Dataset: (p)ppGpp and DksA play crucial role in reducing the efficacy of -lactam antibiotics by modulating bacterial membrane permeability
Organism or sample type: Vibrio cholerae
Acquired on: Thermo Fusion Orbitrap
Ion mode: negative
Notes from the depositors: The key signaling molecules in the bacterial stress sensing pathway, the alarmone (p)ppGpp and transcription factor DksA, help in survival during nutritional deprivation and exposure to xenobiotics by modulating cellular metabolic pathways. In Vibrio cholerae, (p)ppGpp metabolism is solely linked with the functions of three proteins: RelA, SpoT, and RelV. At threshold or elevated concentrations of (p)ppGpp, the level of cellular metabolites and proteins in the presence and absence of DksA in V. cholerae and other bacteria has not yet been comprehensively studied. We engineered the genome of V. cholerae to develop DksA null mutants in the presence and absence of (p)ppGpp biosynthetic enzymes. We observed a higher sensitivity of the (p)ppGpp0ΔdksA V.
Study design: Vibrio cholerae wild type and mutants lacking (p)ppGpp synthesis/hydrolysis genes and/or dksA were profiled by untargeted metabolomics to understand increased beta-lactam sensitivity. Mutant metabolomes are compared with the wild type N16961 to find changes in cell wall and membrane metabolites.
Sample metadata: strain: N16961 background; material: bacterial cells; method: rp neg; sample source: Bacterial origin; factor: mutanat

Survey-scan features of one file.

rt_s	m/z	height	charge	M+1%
693	188.9980	7.7e3	-	-
693	399.0099	7.5e3	-	-
693	205.0094	6.6e3	-	-
693	269.2125	6.3e3	-	-
693	186.9824	6.0e3	-	-
694	752.4915	2.2e4	-	-
694	368.9996	1.4e4	-	-
694	483.0083	1.1e4	-	-
694	272.9806	9.7e3	-	-
694	451.0021	9.2e3	-	-
694	334.9939	8.9e3	-	-
694	651.0266	8.7e3	-	-
694	290.9876	7.0e3	-	-
694	595.0220	6.9e3	-	-
694	617.0041	6.5e3	-	-
694	575.0148	4.7e3	-	-
696	788.4180	2.3e4	1	56
696	212.9956	1.4e4	-	-
696	336.9934	1.3e4	-	-
696	170.9874	1.1e4	-	-
696	418.9961	1.0e4	-	-
696	303.0074	9.7e3	-	-
696	481.0123	9.5e3	-	-
696	253.0107	8.9e3	-	-
696	688.7170	8.7e3	-	-
696	615.0082	8.2e3	-	-
696	513.0183	8.0e3	-	-
696	613.0122	7.9e3	-	-
696	729.4525	7.8e3	-	-
696	420.9919	7.7e3	-	-
696	515.0146	7.5e3	-	-
696	159.0662	6.5e3	-	-
696	285.0169	6.5e3	-	-
696	231.0060	6.2e3	-	-
696	380.9988	6.0e3	-	-
696	267.0100	6.0e3	-	-
698	134.8945	3.4e4	-	-
698	440.1510	3.0e4	-	-
698	303.2001	1.8e4	-	-
698	294.9823	1.8e4	-	-
698	254.9899	1.4e4	-	-
698	351.0090	1.4e4	-	-
698	136.8915	1.3e4	-	-
698	102.9318	1.3e4	-	-
698	382.1455	1.2e4	-	-
698	127.0011	1.1e4	-	-
698	401.0057	1.0e4	-	-
698	433.0117	1.0e4	-	-
698	288.9918	9.5e3	-	-
698	287.0326	9.1e3	-	-
698	383.0149	9.1e3	-	-
698	289.0082	9.1e3	-	-
698	152.9968	8.2e3	-	-
698	535.0014	7.2e3	-	-
698	207.1027	7.1e3	-	-
698	356.9995	7.0e3	-	-
698	567.0072	7.0e3	-	-
698	431.0326	6.6e3	-	-
698	449.0052	6.5e3	-	-
698	331.0023	6.4e3	-	-
698	143.0348	6.2e3	-	-
698	632.9995	6.0e3	-	-
698	317.0232	5.8e3	-	-
698	161.0454	5.8e3	-	-
698	356.9794	5.2e3	-	-
698	216.9930	4.8e3	-	-
700	730.5033	2.8e4	1	55
700	623.5372	2.6e4	1	52
700	367.2314	1.8e4	-	-
700	376.9855	1.6e4	-	-
700	155.0097	1.4e4	-	-
700	333.0182	9.5e3	-	-
700	233.0044	9.0e3	-	-
700	133.0080	8.1e3	-	-
700	128.9967	7.9e3	-	-
700	171.0662	7.7e3	-	-
700	497.0240	7.2e3	-	-
700	548.9990	7.1e3	-	-
700	205.0294	6.8e3	-	-
700	431.0154	6.3e3	-	-
700	145.0869	6.2e3	-	-
700	265.0107	6.1e3	-	-
700	416.9998	6.1e3	-	-
700	240.9743	5.3e3	-	-
702	728.4491	2.1e4	-	-
702	802.4732	1.9e4	1	74
702	192.9894	1.8e4	-	-
702	159.0074	1.5e4	-	-
702	268.9858	1.4e4	-	-
702	162.9987	1.3e4	-	-
702	222.9836	1.3e4	-	-
702	319.0027	1.2e4	-	-
702	286.9963	1.2e4	-	-
702	304.9869	1.2e4	-	-
702	761.4593	1.1e4	-	-
702	702.4718	1.0e4	-	-
702	870.4604	9.7e3	-	-
702	204.9930	9.0e3	-	-
702	230.9864	8.9e3	-	-
702	238.9949	8.4e3	-	-
702	424.1778	7.8e3	-	-
702	772.4537	7.5e3	-	-
702	301.0120	7.3e3	-	-
702	103.0399	6.8e3	-	-
702	394.9947	6.2e3	-	-
702	236.9793	5.6e3	-	-
702	224.9991	5.1e3	-	-
703	130.9835	3.5e4	-	-
703	746.4517	3.3e4	1	51
703	183.0662	3.3e4	-	-
703	180.9893	2.1e4	-	-
703	773.4707	1.9e4	1	48
703	191.0137	1.4e4	-	-
703	200.9981	1.2e4	-	-
703	814.4391	9.7e3	-	-
703	387.1146	8.7e3	-	-
703	227.0113	8.6e3	-	-
703	469.1580	8.5e3	-	-
703	274.9962	7.6e3	-	-
703	785.4592	7.0e3	-	-
703	415.0211	6.5e3	-	-
705	577.2762	3.4e4	-	-
705	128.9496	2.2e4	-	-
705	168.9893	2.0e4	-	-
705	98.9390	1.9e4	-	-
705	892.4554	1.3e4	-	-
705	639.2467	1.1e4	-	-
705	224.9957	1.1e4	-	-
705	150.9986	8.9e3	-	-
705	813.4909	7.6e3	-	-
705	84.9510	7.5e3	-	-
705	269.0020	6.1e3	-	-
707	159.9792	2.7e4	-	-
707	117.9189	2.1e4	-	-
707	82.9540	2.1e4	-	-
707	114.9339	1.8e4	-	-
707	133.9234	1.6e4	-	-
707	784.5115	1.5e4	-	-
707	245.0017	1.4e4	-	-
707	247.0009	1.2e4	-	-
709	886.4385	3.2e4	1	38
709	819.4540	2.7e4	-	-
709	954.4255	1.7e4	-	-
709	129.9362	1.7e4	-	-
709	132.9424	1.5e4	-	-
709	218.9888	1.4e4	-	-
709	118.9924	1.1e4	-	-
709	141.0556	1.0e4	-	-
709	455.1424	1.0e4	-	-
709	808.4220	9.3e3	-	-
709	145.9235	9.2e3	-	-
709	212.9792	8.6e3	-	-
709	136.9322	8.0e3	-	-
709	835.4411	7.8e3	-	-
709	790.4202	6.6e3	-	-
709	815.5057	6.1e3	-	-
710	632.4300	3.1e4	1	40
710	173.9261	2.0e4	-	-
710	148.9496	2.0e4	-	-
710	164.8361	1.6e4	-	-
710	365.1406	1.5e4	-	-
710	218.9824	1.5e4	-	-
710	260.9023	1.4e4	-	-
710	308.9071	1.4e4	-	-
710	296.8825	1.2e4	-	-
710	418.8947	1.0e4	-	-
710	243.8900	9.6e3	-	-
710	172.8679	9.5e3	-	-
710	396.1464	9.0e3	-	-
710	272.9591	8.8e3	-	-
710	826.4735	8.6e3	-	-
710	244.9479	7.1e3	-	-
710	380.1597	6.1e3	-	-
710	447.1437	5.7e3	-	-
712	356.9241	3.3e4	-	-
712	294.8854	3.1e4	-	-
712	176.8259	3.0e4	-	-
712	305.9268	2.3e4	-	-
712	873.4909	2.2e4	-	-
712	216.9372	1.7e4	-	-
712	170.8708	1.4e4	-	-
712	278.9079	1.3e4	-	-
712	486.8820	1.2e4	-	-
712	441.1267	1.1e4	-	-
712	554.8696	1.1e4	-	-
712	311.9346	1.0e4	-	-
712	322.8870	1.0e4	-	-
712	410.1622	9.8e3	-	-
712	235.8582	9.1e3	-	-
712	376.8944	5.9e3	-	-
714	434.8721	2.9e4	-	-
714	457.8793	2.8e4	-	-
714	799.4541	2.2e4	1	41
714	362.8727	2.2e4	-	-
714	234.9119	2.0e4	-	-
714	188.8939	1.9e4	-	-
714	797.4383	1.2e4	-	-
714	286.9700	1.0e4	-	-
714	560.8180	9.4e3	-	-
714	126.8809	9.0e3	-	-
714	451.8624	8.5e3	-	-
714	364.8699	8.4e3	-	-
714	390.8745	8.2e3	-	-
714	813.4692	8.1e3	-	-
714	628.8052	7.3e3	-	-
714	132.9817	5.8e3	-	-
716	638.8345	2.6e4	-	-
716	430.8603	2.3e4	-	-
716	182.8609	2.3e4	-	-
716	328.8808	2.1e4	-	-
716	424.9116	2.0e4	-	-
716	233.8611	1.5e4	-	-
716	184.8578	1.5e4	-	-
716	144.9039	1.4e4	-	-
716	338.8941	1.3e4	-	-
716	587.8374	1.2e4	-	-
716	706.8218	1.2e4	-	-
716	154.8984	1.1e4	-	-
716	279.8667	1.1e4	-	-
716	217.8656	1.1e4	-	-
716	519.8498	1.1e4	-	-
716	328.8894	1.1e4	-	-
716	373.9142	1.0e4	-	-
716	318.8519	9.8e3	-	-
716	205.8397	9.8e3	-	-
716	379.8631	9.6e3	-	-
716	432.8572	9.4e3	-	-
716	207.8368	9.2e3	-	-
716	332.8765	9.0e3	-	-
716	119.9074	8.9e3	-	-
716	388.8746	8.5e3	-	-
716	201.8893	8.3e3	-	-
716	441.9016	6.9e3	-	-
716	444.8819	6.7e3	-	-
716	156.8954	6.0e3	-	-
716	773.4377	5.8e3	-	-
716	292.8707	5.1e3	-	-
718	181.9174	3.0e4	-	-
718	138.8690	2.9e4	-	-
718	138.8708	2.3e4	-	-
718	190.8908	2.0e4	-	-
718	498.8478	1.8e4	-	-
718	140.8678	1.8e4	-	-
718	199.8511	1.5e4	-	-
718	330.8776	1.2e4	-	-
718	899.5072	1.2e4	1	65
718	114.9897	1.1e4	-	-
718	396.8682	1.1e4	-	-
718	469.2842	1.1e4	-	-
718	311.8756	1.0e4	-	-
718	163.8973	1.0e4	-	-
718	464.8556	1.0e4	-	-
718	246.9366	9.9e3	-	-
718	320.8489	9.2e3	-	-
718	515.8377	8.7e3	-	-
718	447.8505	8.5e3	-	-
718	500.8447	7.8e3	-	-
718	654.8083	7.8e3	-	-
718	281.8638	7.7e3	-	-
718	192.8896	7.2e3	-	-
718	246.8865	7.0e3	-	-
718	583.8255	6.8e3	-	-
718	150.9467	6.8e3	-	-
718	322.9169	6.7e3	-	-
718	251.9021	5.0e3	-	-
719	182.8588	2.3e4	-	-
719	199.8490	2.1e4	-	-
719	871.4752	2.0e4	1	47
719	202.9184	2.0e4	-	-
719	302.8994	1.7e4	-	-
719	201.8481	1.5e4	-	-
719	456.8626	1.4e4	-	-
719	311.9437	1.3e4	-	-
719	320.8866	1.1e4	-	-
719	874.4935	1.1e4	-	-
719	183.9145	9.9e3	-	-
719	358.8610	9.4e3	-	-
719	256.8815	9.0e3	-	-
719	290.8736	8.6e3	-	-
719	386.8394	6.3e3	-	-
719	205.8840	6.3e3	-	-
721	156.9296	2.6e4	-	-
721	243.9563	2.2e4	-	-
721	317.8925	1.8e4	-	-
721	110.9428	1.4e4	-	-
721	225.9267	1.2e4	-	-
721	92.9278	1.1e4	-	-
721	276.9240	1.1e4	-	-
721	268.9072	1.0e4	-	-
721	94.9249	9.4e3	-	-
721	560.8866	9.3e3	-	-
721	394.8533	9.1e3	-	-
721	284.9248	8.5e3	-	-
721	521.8549	8.4e3	-	-
721	661.8415	7.8e3	-	-
721	258.8784	7.6e3	-	-
721	419.8755	6.8e3	-	-
721	189.9315	6.7e3	-	-
721	609.8279	6.4e3	-	-
723	525.8667	2.4e4	-	-
723	385.8801	1.9e4	-	-
723	492.8990	1.6e4	-	-
723	524.8500	1.5e4	-	-
723	566.8352	1.4e4	-	-
723	249.9051	1.2e4	-	-
723	326.8659	1.2e4	-	-
723	167.9316	1.2e4	-	-
723	344.9115	1.2e4	-	-
723	406.8812	1.2e4	-	-
723	146.9008	1.0e4	-	-
723	270.9060	8.8e3	-	-
723	112.9397	8.7e3	-	-
723	336.8947	8.5e3	-	-
723	319.8896	7.6e3	-	-
723	474.8692	7.0e3	-	-
723	260.9164	6.7e3	-	-
723	231.8958	6.2e3	-	-
723	146.9829	5.8e3	-	-
723	114.9385	5.7e3	-	-
723	722.7955	5.4e3	-	-
723	354.9095	4.3e3	-	-
725	200.9196	2.7e4	-	-
725	436.8772	2.3e4	-	-
725	157.0117	1.9e4	-	-
725	545.2290	1.8e4	-	-
725	334.8978	1.8e4	-	-
725	266.9103	1.8e4	-	-
725	158.9284	1.6e4	-	-
725	185.9112	1.5e4	-	-
725	571.2446	1.5e4	-	-
725	593.8541	1.5e4	-	-
725	370.8869	1.4e4	-	-
725	392.8565	1.3e4	-	-
725	170.9442	1.2e4	-	-
725	412.8990	1.1e4	-	-
725	328.9038	9.6e3	-	-
725	404.8820	9.2e3	-	-
725	635.2609	7.3e3	-	-
725	589.8425	6.5e3	-	-
725	396.8518	5.9e3	-	-
725	360.8582	5.9e3	-	-
725	386.8614	5.4e3	-	-
725	269.2124	5.4e3	-	-
725	292.9869	5.2e3	-	-
727	463.8963	2.6e4	-	-
727	644.8515	2.2e4	-	-
727	530.8673	1.8e4	-	-
727	504.8646	1.7e4	-	-
727	352.9123	1.2e4	-	-
727	479.8699	1.1e4	-	-
727	634.8228	9.7e3	-	-
727	650.7962	7.5e3	-	-
727	239.9876	6.1e3	-	-
727	514.8212	5.9e3	-	-
727	470.8726	4.7e3	-	-
728	394.8920	3.1e4	-	-
728	402.8852	1.6e4	-	-
728	592.8377	1.5e4	-	-
728	411.8823	1.4e4	-	-
728	198.9316	1.2e4	-	-
728	396.8912	1.2e4	-	-
728	324.8690	1.1e4	-	-
728	660.8251	1.1e4	-	-
728	520.8386	8.4e3	-	-
728	216.9220	6.9e3	-	-
728	728.8128	6.4e3	-	-
728	230.9001	5.4e3	-	-
728	421.8724	4.2e3	-	-
730	362.9410	3.1e4	-	-
730	162.9398	1.3e4	-	-
730	384.8632	1.3e4	-	-
730	572.8523	1.2e4	-	-
730	453.8673	1.1e4	-	-
730	379.9221	9.8e3	-	-
730	712.8385	9.4e3	-	-
730	452.8512	9.4e3	-	-
730	614.2731	7.9e3	-	-
730	480.8863	7.7e3	-	-
730	702.8101	7.4e3	-	-
730	298.8876	6.2e3	-	-
730	364.9387	6.0e3	-	-
730	780.8262	5.4e3	-	-
730	145.9496	5.2e3	-	-
730	605.8165	5.1e3	-	-
730	546.8412	4.7e3	-	-
730	223.0200	3.8e3	-	-
732	294.9536	3.4e4	-	-
732	306.9193	3.3e4	-	-
732	462.8799	2.2e4	-	-
732	531.8836	2.1e4	-	-
732	391.8970	1.1e4	-	-
732	430.9285	9.4e3	-	-
732	322.8933	8.1e3	-	-
732	254.9058	5.9e3	-	-
732	541.8405	5.9e3	-	-
732	340.8997	5.5e3	-	-
732	317.9515	5.4e3	-	-
732	130.9575	5.4e3	-	-
732	146.9439	4.9e3	-	-
734	264.9346	2.4e4	-	-
